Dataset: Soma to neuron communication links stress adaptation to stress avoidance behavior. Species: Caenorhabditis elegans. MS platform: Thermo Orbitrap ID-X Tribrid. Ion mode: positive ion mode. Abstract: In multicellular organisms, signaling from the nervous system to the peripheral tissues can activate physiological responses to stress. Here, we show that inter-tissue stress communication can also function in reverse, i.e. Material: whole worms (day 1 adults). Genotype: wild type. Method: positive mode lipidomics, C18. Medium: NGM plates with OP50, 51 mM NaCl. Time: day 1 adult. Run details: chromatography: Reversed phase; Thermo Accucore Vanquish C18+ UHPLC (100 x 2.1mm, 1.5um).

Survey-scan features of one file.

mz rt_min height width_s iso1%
392.2876 8.25 6.1e5 24 -
334.1861 8.25 6.0e5 44 -
406.2436 8.25 2.6e5 20 -
793.5084 8.25 2.4e5 11 -
288.2533 8.25 2.4e5 21 -
439.4146 8.25 2.3e5 8 -
456.4411 8.25 1.9e5 8 -
802.5354 8.28 1.9e6 12 48
850.6065 8.28 1.4e6 12 54
395.3883 8.28 1.1e6 9 31
838.6070 8.28 9.7e5 12 48
796.5123 8.28 7.2e5 8 61
888.5593 8.28 5.7e5 8 62
430.4254 8.28 3.4e5 8 -
335.3673 8.28 3.3e5 8 -
879.6586 8.28 2.3e5 9 54
350.2174 8.28 2.0e5 20 -
764.5203 8.30 1.1e6 9 49
823.6038 8.30 6.2e5 8 -
730.5386 8.30 5.8e5 8 44
724.4909 8.30 5.2e5 9 51
792.5152 8.30 3.9e5 8 43
712.4911 8.30 2.9e5 11 43
780.5160 8.30 2.9e5 14 40
318.1911 8.33 5.6e5 46 -
718.6191 8.33 5.1e5 6 50
800.5920 8.33 4.7e5 9 44
452.2489 8.33 1.9e5 32 -
306.1911 8.33 1.9e5 20 -
388.2694 8.33 1.8e5 20 -
334.2224 8.33 1.8e5 20 -
812.5198 8.35 4.2e5 11 50
674.4753 8.35 3.4e5 8 -
848.5913 8.35 3.0e5 9 49
390.2487 8.35 2.5e5 21 -
816.5547 8.38 3.3e5 9 -
774.5048 8.40 2.2e5 11 53
480.4774 8.43 2.9e5 8 36
888.6222 8.45 1.9e6 18 57
831.6132 8.45 5.0e5 9 -
830.6505 8.45 2.9e5 14 44
917.6734 8.45 2.6e5 14 52
483.4196 8.45 2.6e5 11 42
447.3469 8.45 2.3e5 8 -
868.5259 8.45 1.9e5 15 -
686.4753 8.48 7.8e5 9 51
411.4196 8.48 7.8e5 9 30
814.5957 8.48 5.7e5 9 41
830.6355 8.50 5.2e5 12 -
830.4875 8.50 2.6e5 11 -
830.5167 8.53 9.5e5 14 58
841.5589 8.53 3.6e5 12 123
740.5224 8.53 1.8e5 18 -
830.6649 8.53 1.7e5 11 -
830.6103 8.56 8.4e5 12 -
723.5883 8.56 5.5e5 8 54
760.5490 8.56 3.1e5 18 -
1398.0196 8.58 9.2e5 6 86
1360.0038 8.61 5.3e5 6 77
1348.0040 8.61 4.2e5 6 90
1309.9883 8.61 4.2e5 6 64
1484.0693 8.61 3.8e5 9 88
816.5416 8.61 1.9e5 11 -
800.5916 8.63 6.2e5 9 47
674.4756 8.63 4.7e5 12 38
856.5845 8.63 3.6e5 11 59
1466.0226 8.63 2.3e5 9 99
692.5226 8.63 2.0e5 9 49
1496.0688 8.63 1.9e5 15 78
914.5749 8.66 7.8e5 8 54
776.5203 8.66 4.3e5 8 40
858.4822 8.66 3.9e5 11 65
812.5918 8.66 3.1e5 8 -
721.5854 8.66 3.0e5 8 46
728.5225 8.66 2.6e5 11 -
788.5914 8.68 2.6e5 8 44
802.5357 8.71 1.6e6 15 51
732.5451 8.71 1.4e6 11 19
838.6070 8.71 8.6e5 14 48
712.4914 8.73 1.8e6 9 49
827.5551 8.73 5.0e5 9 -
780.5064 8.73 3.4e5 18 45
864.6217 8.76 7.1e5 9 65
792.5919 8.76 3.8e5 8 -
828.5518 8.78 1.6e6 11 60
806.6188 8.78 4.8e5 9 -
816.5535 8.81 5.3e5 14 -
792.4774 8.81 3.4e5 11 -
893.6720 8.81 2.6e5 12 57
792.6161 8.83 6.0e5 11 -
804.0460 8.86 3.9e5 11 -
879.6595 8.86 3.3e5 12 63
792.6022 8.88 1.5e6 11 45
793.5958 8.88 5.8e5 11 -
792.6295 8.88 5.0e5 6 -
1481.1056 8.88 2.4e5 8 106
1199.3171 8.88 2.2e5 12 163
850.6064 8.94 1.5e6 27 54
1498.0847 8.94 4.3e5 20 93
762.5640 8.94 3.9e5 9 45
1484.0684 8.94 2.5e5 8 115
888.6230 8.94 2.1e5 6 -
853.5552 8.94 1.9e5 5 -
724.4914 8.96 1.1e6 9 44
1460.0689 8.96 5.1e5 8 101
752.5203 8.99 1.3e6 8 43
788.5914 8.99 6.2e5 8 47
840.5509 8.99 5.2e5 11 50
728.5226 8.99 3.9e5 11 55
876.6225 8.99 3.5e5 9 45
320.2069 8.99 2.0e5 29 -
714.5046 8.99 1.8e5 8 -
390.2488 9.01 2.7e5 27 -
350.2174 9.01 2.6e5 27 -
364.2331 9.01 2.6e5 27 -
404.2643 9.01 2.4e5 30 -
334.2225 9.01 2.3e5 24 -
406.2436 9.04 2.7e5 27 21
721.5856 9.04 2.3e5 9 39
448.2906 9.04 2.2e5 24 -
856.5852 9.06 5.7e5 14 53
827.5562 9.06 3.1e5 8 -
852.6227 9.09 3.2e5 24 51
802.5958 9.09 1.9e5 11 51
790.5356 9.11 1.8e6 12 50
662.4759 9.11 1.2e6 9 40
826.6071 9.11 1.1e6 12 51
838.6071 9.11 5.9e5 12 59
768.5901 9.14 3.5e5 9 -
768.5076 9.14 3.5e5 9 -
750.5071 9.16 1.8e6 11 46
1486.0850 9.16 4.2e5 9 85
1468.0394 9.16 1.8e5 12 91
700.4914 9.19 2.2e6 11 44
814.6069 9.19 9.4e5 11 55
723.5884 9.19 6.5e5 8 50
302.1963 9.19 2.1e5 29 -
586.5408 9.21 7.0e5 8 45
740.5208 9.21 6.7e5 12 39
1474.0846 9.21 4.7e5 8 78
776.5917 9.21 3.4e5 9 49
436.3422 9.21 3.4e5 27 34
800.5199 9.21 3.3e5 9 58
756.5987 9.21 2.5e5 9 -
664.4942 9.21 2.2e5 8 58
836.5921 9.24 5.0e5 9 52
439.4511 9.24 2.5e5 8 -
614.5719 9.24 1.8e5 14 -
712.4914 9.26 1.5e6 8 44
754.5382 9.26 9.8e5 11 56
885.5482 9.26 4.4e5 8 77
625.5193 9.26 3.9e5 8 -
719.5701 9.26 2.7e5 9 42
930.6062 9.26 2.2e5 6 55
907.5309 9.26 1.9e5 8 -
692.5225 9.29 1.9e5 9 -
864.6220 9.32 1.6e6 29 -
890.6380 9.32 9.9e5 8 48
688.4912 9.32 7.2e5 11 31
716.5227 9.32 4.3e5 9 34
616.5880 9.32 4.2e5 8 35
738.5072 9.34 1.3e6 11 57
854.5667 9.34 1.3e6 9 52
405.4455 9.34 1.3e6 9 33
571.5297 9.34 9.4e5 9 47
588.5563 9.34 8.4e5 9 48
423.4561 9.34 3.4e5 6 -
832.5320 9.34 2.8e5 8 -
1274.0031 9.34 2.7e5 8 94
1300.0186 9.34 1.8e5 6 -
797.5791 9.37 3.3e5 26 -
844.5846 9.37 2.4e5 11 65
407.4248 9.39 1.0e6 8 28
554.4417 9.39 4.3e5 8 -
768.5995 9.39 4.1e5 9 -
768.5904 9.39 3.1e5 9 -
389.4143 9.39 2.0e5 6 -
783.5627 9.42 1.6e6 8 20
802.5360 9.42 1.2e6 8 47
764.5228 9.42 9.3e5 11 63
442.4617 9.42 4.0e5 8 -
652.4937 9.42 3.9e5 9 38
585.5088 9.42 2.8e5 8 -
866.6302 9.42 2.8e5 26 -
780.5062 9.44 4.5e5 8 -
750.5071 9.47 2.4e6 11 53
806.6188 9.49 2.3e6 14 54
807.6116 9.49 9.8e5 12 -
726.5063 9.49 9.5e5 11 41
806.5054 9.49 7.9e5 15 67
806.4911 9.49 6.9e5 12 -
805.9528 9.49 2.5e5 15 53
422.7619 9.49 2.2e5 9 -
807.1880 9.52 3.3e5 14 41
907.6878 9.52 2.7e5 15 58
805.9625 9.52 2.0e5 11 67
759.5624 9.54 3.8e5 8 -
427.4148 9.54 3.1e5 8 -
818.0611 9.57 5.8e5 12 -
806.4637 9.57 3.4e5 12 -
893.6734 9.57 3.0e5 15 67
1220.3425 9.57 2.7e5 11 157
844.5255 9.57 2.2e5 20 -
688.4913 9.60 2.1e6 9 46
865.6254 9.60 8.1e5 29 -
650.4760 9.60 7.6e5 8 46
1494.0544 9.60 7.1e5 8 85
1456.0389 9.60 3.3e5 8 70
782.5223 9.65 4.5e5 18 44
782.5316 9.65 4.2e5 8 46
806.0615 9.65 2.3e5 11 -
744.5189 9.67 3.2e5 8 -
783.5253 9.67 2.0e5 17 -
794.6181 9.70 3.4e5 6 -
766.5370 9.72 1.7e6 18 -
816.5515 9.72 1.6e6 11 44
759.5874 9.72 1.4e6 9 50
852.6225 9.72 8.5e5 11 59
802.6067 9.72 7.9e5 9 41
1450.0850 9.72 5.9e5 8 89
744.5880 9.72 5.7e5 6 -
744.5099 9.72 5.5e5 8 -
368.3889 9.72 3.7e5 8 18
570.5475 9.72 3.3e5 9 34
1486.1060 9.72 3.1e5 8 97
742.5615 9.72 2.8e5 9 63
728.5190 9.72 1.8e5 9 -
1462.0857 9.77 2.7e5 9 81
782.6069 9.80 3.4e5 14 -
819.5734 9.80 3.0e5 12 -
783.6205 9.80 2.1e5 17 -
804.5514 9.82 2.2e6 18 48
714.5073 9.82 1.7e6 11 43
754.5383 9.82 1.3e6 9 46
767.5404 9.82 8.0e5 18 -
740.5208 9.82 4.1e5 9 53
842.6282 9.82 1.9e5 12 -
676.4914 9.85 2.0e6 8 44
1458.0533 9.85 2.2e5 11 80
776.5916 9.85 1.9e5 8 -
350.2174 9.85 1.8e5 29 -
364.2331 9.87 2.2e5 29 -
854.5668 9.90 1.7e6 14 56
814.5359 9.90 9.3e5 8 51
850.6068 9.90 8.0e5 11 58
837.6117 9.90 3.5e5 9 52
879.6592 9.90 2.6e5 8 45
602.5356 9.90 2.3e5 9 -
418.2437 9.90 1.9e5 36 -
283.1541 9.90 1.8e5 55 -
890.6382 9.92 1.1e6 14 58
698.4992 9.92 4.2e5 9 55
436.3422 9.92 2.8e5 24 29
828.6221 9.92 2.1e5 11 55
380.2280 9.92 2.0e5 33 -
288.2534 9.92 2.0e5 47 -
390.2488 9.92 1.9e5 24 -
726.5297 9.92 1.8e5 6 61
334.2226 9.92 1.8e5 18 -
742.5389 9.95 3.4e5 11 45
790.5382 9.98 5.9e5 9 58
790.6072 9.98 2.8e5 9 52
404.2644 9.98 2.2e5 26 -
325.2010 9.98 1.7e5 33 -
858.6003 10.00 3.3e5 11 55
346.2225 10.00 2.8e5 35 -
726.5071 10.03 2.2e6 12 47
778.5367 10.03 5.0e5 11 42
752.5222 10.03 4.3e5 11 -
814.6074 10.03 2.7e5 11 48
1470.0533 10.03 2.5e5 9 88
1476.0980 10.03 2.4e5 8 74
274.1650 10.03 2.1e5 81 -
703.5750 10.05 1.5e6 9 44
802.6065 10.05 8.2e5 11 39
760.4884 10.05 4.3e5 9 37
759.5627 10.05 2.9e5 8 -
376.2331 10.05 2.8e5 27 -
640.5881 10.05 2.2e5 11 -
1482.0535 10.08 1.1e6 9 82
1488.1003 10.08 9.5e5 9 100
1476.0070 10.08 7.9e5 8 96
706.5386 10.08 7.3e5 9 48
1494.0528 10.08 2.9e5 8 79
730.5384 10.10 1.2e6 9 40
587.3439 10.10 2.1e5 9 -
840.6220 10.13 1.5e6 12 44
841.5698 10.13 4.2e5 9 61
427.2514 10.13 3.8e5 9 24
604.3699 10.13 3.2e5 11 48
782.5312 10.15 3.9e5 11 48
783.5252 10.15 2.4e5 11 -
786.5040 10.18 4.1e5 12 61
735.6012 10.20 6.0e5 9 44
852.6221 10.23 1.5e6 12 52
881.6740 10.23 2.0e5 11 55
816.5510 10.25 2.1e6 11 54
794.5069 10.25 2.6e5 14 -
795.5337 10.25 1.8e5 11 -
770.5229 10.28 2.8e5 11 -
792.5520 10.31 1.2e6 12 51
828.6223 10.31 7.4e5 9 51
1496.0694 10.31 2.6e5 15 81
752.5225 10.33 2.0e6 12 54
818.5701 10.33 3.8e5 18 -
770.6063 10.33 2.1e5 9 -
664.4915 10.38 1.3e6 9 41
714.5071 10.38 1.1e6 21 43
808.5208 10.38 4.4e5 14 53
1472.0692 10.38 4.1e5 11 99
858.5996 10.41 4.0e5 15 60
733.5852 10.43 5.9e5 9 45
726.5075 10.43 5.3e5 11 55
819.5740 10.43 4.6e5 17 80
1223.8672 10.43 4.4e5 6 -
1224.3680 10.43 2.8e5 6 -
895.6899 10.43 2.5e5 21 71
925.6995 10.43 1.9e5 21 46
808.6244 10.46 6.3e5 15 67
808.6487 10.46 5.0e5 9 42
846.5398 10.46 2.5e5 12 50
851.6339 10.46 2.1e5 8 -
740.5227 10.48 2.0e6 18 45
706.5384 10.48 1.1e6 9 44
1484.0694 10.48 5.5e5 8 81
790.5738 10.48 2.4e5 8 47
730.5380 10.51 5.7e5 9 49
421.4406 10.51 5.6e5 8 28
746.6511 10.51 5.0e5 8 47
439.4511 10.51 3.4e5 8 40
768.5542 10.53 1.3e6 9 52
1446.0536 10.53 3.8e5 8 104
770.6063 10.56 7.3e5 12 -
830.6276 10.56 2.6e5 15 -
805.5726 10.56 2.4e5 9 -
423.4198 10.56 2.2e5 6 -
458.4569 10.56 1.8e5 8 -
790.5382 10.58 8.7e5 12 58
732.5967 10.58 3.0e5 12 41
857.6753 10.58 2.2e5 14 75
1464.1006 10.61 9.2e5 9 78
782.0606 10.61 3.1e5 9 -
871.6891 10.61 2.3e5 11 46
820.5448 10.61 1.8e5 12 -
816.5517 10.63 6.6e5 14 47
1470.1936 10.63 3.2e5 8 94
732.5882 10.63 1.9e5 12 -
770.4965 10.63 1.8e5 12 -
690.5071 10.66 7.8e5 9 45
737.6407 10.66 7.7e5 9 -
828.6222 10.69 1.4e6 17 63
760.6281 10.69 5.2e5 9 43
852.6219 10.69 4.1e5 23 55
756.5543 10.71 7.9e5 11 52
1484.0694 10.71 5.7e5 9 89
790.6070 10.71 5.0e5 20 51
404.2644 10.71 2.1e5 23 -
739.5978 10.74 2.9e5 8 40
406.2437 10.74 2.6e5 21 -
420.2593 10.74 2.6e5 26 -
736.4889 10.74 1.9e5 8 55
1472.0697 10.76 4.9e5 9 97
436.3422 10.76 2.7e5 23 29
1490.1158 10.79 5.8e5 9 93
664.4914 10.79 3.7e5 8 30
1454.0225 10.79 2.2e5 12 93
390.2487 10.79 1.8e5 21 -
780.5521 10.81 2.2e6 18 45
816.6226 10.81 1.4e6 14 50
1498.0850 10.81 6.7e5 6 73
758.6047 10.81 5.1e5 9 29
1460.0696 10.81 2.4e5 9 106
762.5048 10.81 2.0e5 8 48
758.5109 10.81 1.8e5 11 -
856.5823 10.84 5.7e5 11 64
892.6538 10.84 5.5e5 12 55
1492.0380 10.84 4.6e5 9 85
720.5542 10.89 1.3e6 11 46
792.5918 10.91 8.8e5 9 55
774.5043 10.94 5.9e5 9 55
840.6226 10.94 3.2e5 8 41
854.6382 10.94 3.2e5 15 58
728.5228 10.96 1.7e6 11 54
866.6382 10.96 1.6e6 8 60
654.5096 10.96 1.3e6 9 48
1480.0378 10.96 3.2e5 8 73
1006.7666 10.96 2.2e5 6 64
830.5666 10.99 1.7e6 8 49
586.4386 10.99 1.5e6 8 45
751.6196 10.99 3.5e5 8 43
718.5375 10.99 3.3e5 15 -
631.4969 10.99 1.8e5 6 -
756.5540 11.01 2.0e6 11 44
808.5347 11.01 3.6e5 11 57
880.6453 11.01 3.5e5 17 -
825.5751 11.01 3.2e5 11 57
820.6359 11.04 1.3e6 11 52
820.6253 11.04 8.4e5 14 -
820.6501 11.06 5.9e5 11 -
832.0766 11.06 3.9e5 12 71
